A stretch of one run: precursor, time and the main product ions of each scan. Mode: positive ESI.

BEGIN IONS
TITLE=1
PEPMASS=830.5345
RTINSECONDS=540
79.065 2
157.102 2
157.119 3
233.174 3
329.231 2
331.206 2
419.221 2
447.284 2
505.328 2
535.343 2
710.454 2
767.468 2
786.836 2
830.535 100
END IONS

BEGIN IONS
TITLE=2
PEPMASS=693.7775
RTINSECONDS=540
117.087 6
337.200 7
447.283 6
634.077 16
634.420 9
634.753 7
635.104 6
638.740 9
639.078 5
669.451 9
690.746 9
691.086 7
691.427 7
693.776 100
END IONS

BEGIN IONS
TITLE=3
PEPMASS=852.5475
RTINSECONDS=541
115.074 4
117.090 6
166.131 3
175.132 7
193.156 4
234.179 3
271.141 3
405.202 5
447.280 4
505.320 3
579.352 4
753.460 4
823.555 4
852.548 100
END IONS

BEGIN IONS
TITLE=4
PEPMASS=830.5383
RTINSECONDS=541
99.079 3
103.038 2
108.084 3
117.087 2
157.102 2
157.123 2
230.129 2
447.285 2
563.367 2
651.388 2
767.468 2
771.832 2
786.497 3
830.538 100
END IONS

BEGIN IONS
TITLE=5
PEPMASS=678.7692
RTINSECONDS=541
89.060 3
117.092 3
407.181 3
433.245 3
520.815 3
556.324 3
619.407 3
619.751 3
676.065 4
676.178 4
676.428 3
676.750 4
677.082 4
678.766 100
END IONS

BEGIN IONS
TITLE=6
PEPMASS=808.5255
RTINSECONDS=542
108.086 2
117.091 2
137.104 3
175.128 2
179.094 2
208.115 2
375.194 3
549.321 3
746.492 3
751.812 2
779.516 2
780.515 2
786.477 2
808.523 100
END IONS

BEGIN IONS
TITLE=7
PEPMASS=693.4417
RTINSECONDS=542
115.074 5
117.093 6
175.132 4
397.220 4
549.340 4
621.414 4
634.082 5
634.414 10
634.760 7
638.750 5
639.104 4
691.102 4
691.753 4
693.440 100
END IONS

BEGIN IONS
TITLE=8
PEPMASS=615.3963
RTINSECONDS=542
103.037 8
117.089 13
313.193 9
329.240 26
330.237 11
371.220 9
373.217 8
424.261 10
476.293 13
482.293 9
505.322 13
506.321 10
563.344 13
615.393 100
END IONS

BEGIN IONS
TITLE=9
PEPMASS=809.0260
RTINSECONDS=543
117.088 3
175.130 4
375.195 2
389.247 3
433.240 3
491.276 2
505.325 3
549.313 2
563.374 2
737.483 3
779.529 3
805.946 2
807.492 2
809.026 100
END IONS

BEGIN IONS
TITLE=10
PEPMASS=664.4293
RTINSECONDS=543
87.044 3
115.074 6
133.086 3
221.136 3
255.150 4
331.211 3
435.248 3
447.280 3
463.280 3
498.294 4
505.328 6
609.406 5
662.074 6
664.426 100
END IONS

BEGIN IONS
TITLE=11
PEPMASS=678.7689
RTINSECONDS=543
117.091 5
133.082 8
175.132 4
368.202 4
375.198 5
433.735 4
447.287 4
475.279 5
476.291 4
624.081 4
624.406 4
676.178 4
676.411 5
678.767 100
END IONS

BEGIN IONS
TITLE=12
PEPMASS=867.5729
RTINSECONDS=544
87.042 4
99.077 2
117.089 4
186.120 2
339.193 2
447.290 2
667.411 3
668.436 2
725.457 3
815.522 2
864.059 2
864.544 4
865.226 3
867.572 100
END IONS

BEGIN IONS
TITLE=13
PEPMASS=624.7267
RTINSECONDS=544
117.090 10
133.083 13
157.124 8
255.151 8
287.161 9
363.163 8
393.966 8
405.235 9
432.275 10
477.990 12
540.003 12
622.021 100
623.021 27
624.726 85
END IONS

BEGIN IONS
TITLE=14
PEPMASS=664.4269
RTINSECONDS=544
117.087 5
133.082 5
157.122 4
175.130 4
221.139 5
431.225 4
433.268 4
609.408 4
609.742 5
610.056 4
644.068 4
661.727 6
662.094 4
664.427 100
END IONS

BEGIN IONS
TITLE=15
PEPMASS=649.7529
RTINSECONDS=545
133.084 5
177.111 5
188.103 6
233.173 5
271.152 5
375.225 5
407.188 6
419.251 5
479.278 5
593.379 5
647.069 6
647.408 6
647.730 6
649.750 100
END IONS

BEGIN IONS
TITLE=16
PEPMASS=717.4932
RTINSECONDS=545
108.084 22
117.090 59
175.131 47
255.152 25
291.209 25
332.210 24
371.239 45
389.246 59
447.288 100
505.329 87
506.333 26
563.369 44
621.405 41
679.444 39
END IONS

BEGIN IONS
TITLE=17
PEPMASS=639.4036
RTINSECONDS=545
89.057 13
115.072 16
177.108 10
363.152 9
381.715 13
432.259 13
447.287 14
463.271 10
469.294 9
475.281 10
506.333 10
620.076 9
637.428 10
639.401 100
END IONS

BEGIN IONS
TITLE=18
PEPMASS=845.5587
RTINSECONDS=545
117.090 3
133.083 2
175.133 3
233.175 3
373.221 2
389.243 3
447.289 3
505.325 3
507.332 3
533.321 2
756.835 2
842.245 2
843.073 2
845.559 100
END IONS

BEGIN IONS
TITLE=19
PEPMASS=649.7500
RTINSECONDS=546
103.036 5
108.082 6
117.089 12
133.081 5
144.075 5
177.113 5
255.146 4
419.244 4
447.247 4
447.278 7
626.394 4
646.719 6
648.069 5
649.748 100
END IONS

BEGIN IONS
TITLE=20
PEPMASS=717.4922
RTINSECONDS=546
117.089 63
175.130 41
234.174 23
313.193 35
331.204 42
371.239 44
389.247 67
390.252 25
447.284 100
505.325 62
506.332 27
563.366 75
621.406 34
679.449 36
END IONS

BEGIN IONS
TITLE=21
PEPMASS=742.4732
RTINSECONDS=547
89.060 3
175.132 3
177.108 3
367.209 4
481.250 3
513.307 5
549.348 4
682.787 4
683.106 3
687.434 3
696.086 4
739.459 4
739.776 4
742.473 100
END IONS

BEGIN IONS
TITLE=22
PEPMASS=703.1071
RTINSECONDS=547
115.074 10
117.090 9
389.239 7
418.240 7
425.248 6
483.286 6
678.769 5
679.100 6
679.452 6
683.778 10
684.111 7
699.477 7
699.963 8
703.106 100
END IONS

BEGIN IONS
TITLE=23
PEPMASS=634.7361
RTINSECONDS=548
117.087 6
147.060 5
372.238 4
393.204 5
403.234 4
410.753 7
447.279 7
505.323 5
564.367 4
631.888 5
632.387 17
632.638 5
632.719 9
634.733 100
END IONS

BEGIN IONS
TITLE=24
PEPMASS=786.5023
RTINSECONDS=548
115.075 2
117.087 3
157.118 4
419.247 4
477.283 2
651.403 3
726.798 2
727.466 2
728.119 3
742.796 3
750.479 2
757.495 4
758.005 3
786.501 100
END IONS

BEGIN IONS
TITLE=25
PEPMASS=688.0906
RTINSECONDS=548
144.076 7
177.109 6
197.110 6
381.219 5
424.244 7
490.796 5
498.782 5
634.751 4
664.426 5
668.758 7
669.099 5
669.423 5
685.406 7
688.089 100
END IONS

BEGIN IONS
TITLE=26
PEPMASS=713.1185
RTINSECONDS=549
99.078 3
117.087 4
144.072 3
177.108 4
389.237 5
396.229 3
447.277 4
505.323 4
563.381 3
621.402 3
653.754 3
710.095 4
711.420 5
713.115 100
END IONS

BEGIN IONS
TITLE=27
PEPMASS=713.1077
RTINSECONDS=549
89.057 4
108.081 3
115.071 3
117.084 6
144.074 4
349.170 4
447.272 5
505.324 3
653.411 3
653.750 7
654.078 3
710.080 5
711.408 4
713.106 100
END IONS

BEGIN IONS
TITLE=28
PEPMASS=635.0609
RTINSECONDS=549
380.226 3
389.236 2
445.261 3
447.278 3
463.272 3
505.312 7
523.304 3
631.878 6
632.133 3
632.371 5
632.408 4
632.898 3
633.053 4
635.059 100
END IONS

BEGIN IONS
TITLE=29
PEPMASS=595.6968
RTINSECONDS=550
117.087 10
231.113 8
289.112 10
313.188 7
389.230 12
405.222 11
420.805 7
446.758 10
447.271 8
487.315 7
491.306 10
533.813 10
563.355 7
595.695 100
END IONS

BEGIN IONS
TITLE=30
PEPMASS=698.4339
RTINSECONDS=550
117.087 3
133.080 4
197.108 3
233.164 3
337.201 3
349.169 3
491.256 3
498.299 3
505.288 3
638.737 3
639.067 3
695.421 6
695.747 4
698.432 100
END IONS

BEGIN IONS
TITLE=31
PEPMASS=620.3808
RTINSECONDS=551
233.162 3
353.193 3
367.204 3
377.200 3
393.950 4
435.231 3
447.272 8
477.251 3
539.974 3
557.989 3
563.344 3
581.321 3
599.353 3
620.378 100
END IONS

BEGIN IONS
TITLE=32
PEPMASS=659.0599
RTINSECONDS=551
117.085 5
177.109 4
249.161 5
363.144 4
387.216 5
432.233 5
468.254 4
535.273 4
635.060 7
635.381 7
639.386 7
639.731 8
640.068 4
659.061 100
END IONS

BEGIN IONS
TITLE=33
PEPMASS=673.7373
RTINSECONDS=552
103.036 9
117.086 6
177.103 4
366.215 4
389.198 9
405.227 5
421.217 4
448.232 4
483.771 5
565.320 5
581.343 5
654.400 5
654.736 5
673.734 100
END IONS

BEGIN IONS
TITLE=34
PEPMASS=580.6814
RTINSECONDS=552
117.085 11
175.124 10
233.156 9
301.124 9
329.222 12
361.168 11
389.231 9
390.223 10
419.202 11
424.265 10
447.270 16
503.292 9
578.336 11
580.680 100
END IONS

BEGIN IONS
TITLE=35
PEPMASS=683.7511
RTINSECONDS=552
89.058 2
108.080 2
115.068 4
117.087 2
388.231 2
490.278 2
567.306 2
624.390 2
635.060 2
680.727 3
681.053 5
681.405 3
681.719 3
683.748 100
END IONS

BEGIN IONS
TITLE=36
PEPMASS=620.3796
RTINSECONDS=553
87.038 4
117.082 5
331.935 3
363.179 4
425.237 3
447.274 3
477.963 4
503.295 4
505.306 4
539.982 6
557.997 4
563.349 3
617.693 4
620.378 100
END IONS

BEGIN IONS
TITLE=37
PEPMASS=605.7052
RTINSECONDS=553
117.084 5
175.125 5
177.101 3
389.230 4
403.225 5
432.240 4
433.265 4
491.304 3
505.304 4
519.310 3
537.299 4
549.324 4
563.352 4
605.704 100
END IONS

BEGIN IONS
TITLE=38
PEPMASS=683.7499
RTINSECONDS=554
108.080 2
177.102 2
197.106 2
347.179 2
389.234 2
447.267 2
497.292 3
563.336 2
605.346 2
628.720 3
667.383 3
681.060 3
681.385 2
683.747 100
END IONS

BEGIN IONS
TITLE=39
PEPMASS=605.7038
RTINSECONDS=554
117.085 4
175.123 3
374.211 3
375.182 3
389.234 6
447.268 3
479.256 3
497.292 3
505.309 3
518.797 3
563.348 3
591.358 3
603.381 3
605.704 100
END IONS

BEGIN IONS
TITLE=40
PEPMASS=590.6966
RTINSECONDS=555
177.102 4
233.166 4
275.141 4
435.239 3
447.267 4
503.287 4
505.316 4
563.346 3
587.845 3
588.096 3
588.107 5
588.351 4
588.602 3
590.694 100
END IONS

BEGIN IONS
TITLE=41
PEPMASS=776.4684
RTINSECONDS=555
117.083 5
133.079 4
179.105 4
233.164 4
313.190 3
425.238 4
433.262 5
470.252 4
549.328 4
607.360 4
722.102 5
722.435 7
774.440 3
776.467 100
END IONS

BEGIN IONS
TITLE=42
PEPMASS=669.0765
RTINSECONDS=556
117.087 2
144.069 3
233.162 2
360.707 2
463.272 2
551.303 2
623.364 2
648.715 2
654.401 2
663.809 2
666.052 4
666.393 2
666.717 2
669.077 100
END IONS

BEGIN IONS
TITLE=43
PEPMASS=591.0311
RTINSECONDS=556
99.076 3
177.102 4
197.106 4
331.192 4
352.191 5
375.181 4
389.227 4
447.274 5
505.311 5
507.291 3
563.352 5
588.357 8
589.111 4
591.030 100
END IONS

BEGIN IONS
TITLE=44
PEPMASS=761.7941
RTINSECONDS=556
440.241 3
702.112 3
702.771 3
714.752 3
757.487 9
757.985 91
758.486 91
758.766 3
758.988 46
759.489 17
759.983 8
761.795 100
END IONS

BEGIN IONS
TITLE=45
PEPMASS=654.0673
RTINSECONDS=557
103.033 2
117.085 4
133.079 4
323.183 3
331.197 2
447.271 6
477.283 3
497.791 2
554.346 2
605.695 3
634.722 3
651.379 3
651.713 3
654.068 100
END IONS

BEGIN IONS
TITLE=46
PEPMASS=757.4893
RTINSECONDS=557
117.087 1
175.127 1
233.164 1
331.193 1
389.235 1
447.269 1
505.314 2
561.337 1
563.354 1
622.396 1
679.433 1
732.454 1
737.477 1
757.490 100
END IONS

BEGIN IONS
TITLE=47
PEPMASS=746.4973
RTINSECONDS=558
115.070 30
117.086 71
175.126 34
186.117 33
313.186 27
389.236 100
447.274 89
503.299 29
505.312 87
563.355 72
564.355 45
621.395 47
677.410 26
679.435 40
END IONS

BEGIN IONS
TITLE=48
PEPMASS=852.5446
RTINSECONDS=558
89.060 2
117.087 2
302.194 1
405.233 1
447.290 1
563.348 2
579.347 1
621.397 2
637.388 2
753.471 1
800.135 1
849.013 1
849.468 1
852.545 100
END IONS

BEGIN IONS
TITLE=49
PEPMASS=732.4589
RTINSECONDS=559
117.088 3
133.082 6
157.117 2
175.127 2
319.166 2
360.192 2
447.269 2
463.265 2
673.423 2
728.966 3
729.445 3
730.109 3
730.443 3
732.460 100
END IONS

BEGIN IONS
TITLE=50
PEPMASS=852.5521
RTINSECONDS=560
117.089 4
157.120 2
186.119 2
215.140 2
303.179 2
389.244 2
448.290 2
463.268 2
753.461 2
807.819 2
808.488 2
811.505 2
849.501 2
852.552 100
END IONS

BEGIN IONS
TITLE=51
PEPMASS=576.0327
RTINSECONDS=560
117.088 6
301.124 5
321.186 6
327.219 7
331.194 6
387.227 6
389.235 10
402.224 5
446.262 7
447.284 7
463.261 5
505.314 5
562.360 7
576.031 100
END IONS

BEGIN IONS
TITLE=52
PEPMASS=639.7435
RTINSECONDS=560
87.044 2
117.089 2
347.191 2
371.228 2
389.243 3
424.238 2
425.254 2
432.254 2
447.281 2
479.270 2
563.364 2
624.635 2
637.062 2
639.742 100
END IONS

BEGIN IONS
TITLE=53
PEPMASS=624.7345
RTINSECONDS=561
115.074 4
117.089 4
133.081 5
177.108 5
389.237 6
417.243 4
447.279 5
539.993 4
622.016 35
622.367 4
622.405 6
622.721 4
623.016 7
624.732 100
END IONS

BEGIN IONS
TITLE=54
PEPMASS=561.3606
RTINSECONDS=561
138.094 4
242.844 6
313.190 6
322.190 5
351.216 7
389.242 6
405.236 5
431.262 6
432.758 5
447.282 6
496.318 5
535.326 5
559.376 11
561.357 100
END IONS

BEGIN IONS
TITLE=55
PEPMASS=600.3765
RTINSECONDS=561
87.043 6
103.035 6
117.089 6
158.959 8
175.127 5
380.238 5
395.216 6
419.245 6
446.272 5
490.298 7
505.324 6
580.697 6
581.034 6
600.379 100
END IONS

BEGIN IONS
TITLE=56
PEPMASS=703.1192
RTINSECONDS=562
99.079 2
133.083 2
158.963 2
175.129 2
177.107 2
381.225 2
403.243 2
405.243 2
447.254 2
505.310 2
537.312 2
700.094 3
700.430 4
703.118 100
END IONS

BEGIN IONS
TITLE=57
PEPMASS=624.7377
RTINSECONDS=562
117.089 4
157.119 3
175.128 2
313.192 2
331.204 2
371.228 2
447.280 3
461.781 2
479.276 2
519.321 3
609.367 3
622.020 20
623.021 5
624.736 100
END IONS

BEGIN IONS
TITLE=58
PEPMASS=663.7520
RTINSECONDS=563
117.088 7
373.216 5
447.285 7
489.299 6
491.266 5
505.328 5
621.414 6
639.411 25
639.748 11
640.077 14
644.411 8
661.144 6
661.666 7
663.754 100
END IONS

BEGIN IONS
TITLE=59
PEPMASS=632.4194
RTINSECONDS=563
117.088 100
175.132 44
305.150 73
389.243 66
396.733 46
438.784 44
447.286 77
505.328 53
610.066 50
621.411 53
629.391 49
629.727 55
630.072 68
630.398 70
END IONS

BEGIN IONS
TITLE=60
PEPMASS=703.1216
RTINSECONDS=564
117.088 1
133.084 1
175.130 2
389.222 2
403.240 2
439.277 2
454.271 2
483.315 1
505.302 2
549.363 2
695.437 1
700.093 2
700.439 2
703.121 100
END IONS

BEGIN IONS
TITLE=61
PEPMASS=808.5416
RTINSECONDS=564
103.076 1
117.089 2
157.119 1
175.131 1
186.123 1
447.287 2
491.303 1
492.279 1
505.328 1
607.395 1
621.397 1
665.438 1
756.486 1
808.543 100
END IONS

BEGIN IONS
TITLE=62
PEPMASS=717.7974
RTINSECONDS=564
117.089 2
133.084 2
166.088 2
361.176 2
373.210 2
389.245 3
462.265 2
549.363 2
629.394 2
673.432 2
673.775 2
714.431 2
714.764 2
717.798 100
END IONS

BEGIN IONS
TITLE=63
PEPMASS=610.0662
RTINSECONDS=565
99.077 6
108.083 2
117.090 4
133.084 3
184.887 2
319.172 3
380.229 2
389.243 2
435.256 2
447.289 4
505.331 2
563.373 3
608.031 3
610.063 100
END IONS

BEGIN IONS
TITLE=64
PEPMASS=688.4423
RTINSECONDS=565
115.072 2
117.090 3
175.128 2
319.171 2
419.253 2
424.257 1
433.267 2
507.301 2
637.394 2
651.413 1
685.414 3
685.757 2
686.089 2
688.442 100
END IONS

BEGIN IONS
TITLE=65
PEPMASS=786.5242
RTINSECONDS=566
117.089 3
175.129 1
186.119 1
331.200 1
389.245 2
505.323 1
563.367 1
679.446 1
737.483 1
766.148 3
766.487 1
766.822 1
782.502 1
786.525 100
END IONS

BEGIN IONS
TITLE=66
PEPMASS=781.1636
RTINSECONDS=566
115.072 3
117.089 4
175.131 5
186.121 3
377.201 4
389.242 6
447.284 5
505.324 6
563.365 4
621.408 6
679.444 4
721.474 4
727.455 3
781.164 100
END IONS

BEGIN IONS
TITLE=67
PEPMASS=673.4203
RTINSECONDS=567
117.086 2
133.082 2
150.090 1
377.195 2
403.226 2
447.273 2
454.765 2
507.298 2
535.326 1
670.732 2
671.065 2
671.400 2
671.902 3
673.419 100
END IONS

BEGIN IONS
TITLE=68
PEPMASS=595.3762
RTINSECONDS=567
87.041 2
115.068 2
117.087 4
158.955 2
333.177 2
351.210 2
389.236 3
447.278 4
449.260 3
505.315 2
507.317 2
561.346 2
592.637 2
595.374 100
END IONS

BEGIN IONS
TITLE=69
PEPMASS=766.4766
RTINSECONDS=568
87.040 3
108.081 3
117.086 4
175.126 4
233.165 2
411.745 2
448.243 2
706.773 2
707.115 3
712.109 2
720.438 2
725.435 2
763.455 3
766.477 100
END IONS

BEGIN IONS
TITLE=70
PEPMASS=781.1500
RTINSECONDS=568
117.086 5
175.126 4
186.117 6
389.237 11
447.275 10
505.318 8
563.359 7
564.359 5
621.394 6
679.434 7
680.434 5
721.451 5
737.469 8
781.150 100
END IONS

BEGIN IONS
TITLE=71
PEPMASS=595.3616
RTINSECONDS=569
117.084 4
133.078 2
233.158 2
331.192 2
371.216 2
388.219 2
389.229 2
417.248 2
429.255 2
446.255 3
447.269 3
448.266 2
563.353 3
595.361 100
END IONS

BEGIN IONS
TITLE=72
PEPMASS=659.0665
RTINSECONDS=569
99.075 3
115.068 2
133.079 2
147.096 2
175.122 2
388.213 2
389.227 2
439.251 2
463.261 2
483.281 2
505.309 2
521.303 2
657.041 2
659.065 100
END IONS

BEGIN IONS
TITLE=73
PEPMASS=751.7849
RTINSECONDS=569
177.106 2
349.160 3
389.220 3
411.219 2
507.275 2
667.389 2
692.082 2
692.420 2
697.408 2
698.087 3
703.091 2
703.429 2
731.774 2
751.785 100
END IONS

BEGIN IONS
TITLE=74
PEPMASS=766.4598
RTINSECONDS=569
99.070 2
108.079 2
115.068 3
117.084 8
144.066 2
563.323 2
651.395 2
688.078 2
706.766 3
707.101 3
712.752 3
719.402 4
763.427 3
766.459 100
END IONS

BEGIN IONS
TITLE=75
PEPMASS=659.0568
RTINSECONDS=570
133.075 2
177.103 1
285.153 1
363.176 2
389.222 2
396.207 2
409.234 1
425.232 1
454.249 1
468.263 1
505.296 3
549.319 1
621.369 2
659.057 100
END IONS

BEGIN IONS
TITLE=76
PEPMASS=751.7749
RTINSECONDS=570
99.075 3
133.078 2
144.066 2
271.134 2
389.710 1
393.185 1
425.232 2
638.377 1
673.723 2
692.416 2
698.081 2
748.743 2
750.070 2
751.775 100
END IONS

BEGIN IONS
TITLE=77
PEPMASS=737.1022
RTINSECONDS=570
87.037 2
117.084 2
133.077 3
175.119 2
177.096 2
363.171 2
440.234 2
476.263 1
505.282 1
688.079 2
688.733 1
734.073 3
734.419 2
737.100 100
END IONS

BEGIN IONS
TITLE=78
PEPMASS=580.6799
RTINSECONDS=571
115.067 2
117.081 2
177.102 2
314.171 2
357.199 2
361.197 2
366.199 2
389.225 4
419.234 2
447.260 3
491.291 2
505.296 2
563.335 2
580.676 100
END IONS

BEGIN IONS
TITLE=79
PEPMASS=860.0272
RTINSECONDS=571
117.080 2
186.109 1
205.126 2
215.131 2
447.262 1
477.263 1
506.309 1
563.338 1
593.343 2
709.416 2
768.455 1
800.142 2
858.518 3
860.026 100
END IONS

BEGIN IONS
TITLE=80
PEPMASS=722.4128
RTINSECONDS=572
115.063 2
117.080 3
177.100 2
389.211 2
391.192 2
476.263 2
673.726 2
719.395 3
719.718 4
719.891 2
720.051 2
720.417 2
720.732 2
722.413 100
END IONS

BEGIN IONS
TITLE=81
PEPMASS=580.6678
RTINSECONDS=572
205.124 2
278.125 2
331.176 3
337.679 2
389.217 5
409.734 2
447.253 5
448.254 2
453.250 2
505.295 4
524.311 3
560.562 2
563.331 2
580.668 100
END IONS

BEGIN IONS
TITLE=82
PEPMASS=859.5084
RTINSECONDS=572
172.093 1
175.116 2
186.107 2
447.252 2
505.286 1
535.293 1
563.319 1
621.351 1
752.100 2
767.446 2
800.451 2
815.128 3
815.459 2
859.509 100
END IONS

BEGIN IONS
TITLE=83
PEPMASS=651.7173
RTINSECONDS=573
117.078 100
313.170 60
367.184 68
389.216 75
409.230 56
425.223 72
433.237 54
447.251 91
483.260 67
483.764 56
563.322 58
649.027 97
649.352 81
650.106 64
END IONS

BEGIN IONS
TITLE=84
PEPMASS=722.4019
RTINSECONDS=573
103.064 1
133.072 2
387.190 1
388.203 1
394.191 1
403.202 1
440.222 1
447.225 2
477.256 1
497.270 1
667.380 2
673.701 1
720.396 1
722.402 100
END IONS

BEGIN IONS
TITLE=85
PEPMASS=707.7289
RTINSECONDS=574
117.078 1
333.152 2
419.213 2
447.246 3
454.247 2
463.235 2
475.251 2
537.266 1
659.367 4
660.018 2
704.703 3
705.032 3
706.034 2
707.727 100
END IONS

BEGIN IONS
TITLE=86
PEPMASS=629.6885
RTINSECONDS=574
87.034 2
99.068 2
117.080 2
381.201 2
389.209 2
409.218 2
447.245 4
505.280 2
563.321 2
565.293 2
621.343 2
627.838 8
628.085 6
629.687 100
END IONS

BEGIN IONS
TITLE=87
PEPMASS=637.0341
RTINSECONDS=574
117.079 73
233.150 57
313.165 81
331.173 56
380.204 79
389.207 82
403.203 72
432.224 70
447.243 100
448.250 56
461.240 84
519.275 60
548.792 57
634.345 71
END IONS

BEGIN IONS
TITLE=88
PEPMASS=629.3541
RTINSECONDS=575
99.071 2
117.079 3
133.072 2
175.113 1
333.152 1
371.193 3
389.210 2
391.189 1
447.245 4
468.251 2
563.316 2
621.349 2
627.836 6
629.353 100
END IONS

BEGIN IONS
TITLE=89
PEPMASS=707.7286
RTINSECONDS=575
99.068 1
115.063 1
117.079 2
361.178 1
388.204 1
410.216 1
446.239 1
490.256 1
537.270 1
606.333 1
659.366 1
705.038 1
705.374 2
707.728 100
END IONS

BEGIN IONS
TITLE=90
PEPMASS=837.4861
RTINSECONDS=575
117.079 2
233.152 2
389.211 2
447.243 2
549.303 2
607.338 1
621.352 2
781.444 1
785.431 3
785.770 4
786.094 1
814.782 2
815.119 2
837.487 100
END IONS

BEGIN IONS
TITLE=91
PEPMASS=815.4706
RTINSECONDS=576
117.079 1
157.104 1
175.113 1
313.171 1
389.208 2
447.246 2
505.280 3
520.279 1
563.320 1
621.353 2
622.352 1
679.391 1
795.458 1
815.474 100
END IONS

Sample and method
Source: Mus musculus
Acquired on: maXis
Method: C18 reverse phase, positive ESI LC-MS/MS
Material: feces
Treatment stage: Post-treatment
Treatment: pHMO in drinking water
Time: day after treatment: d18
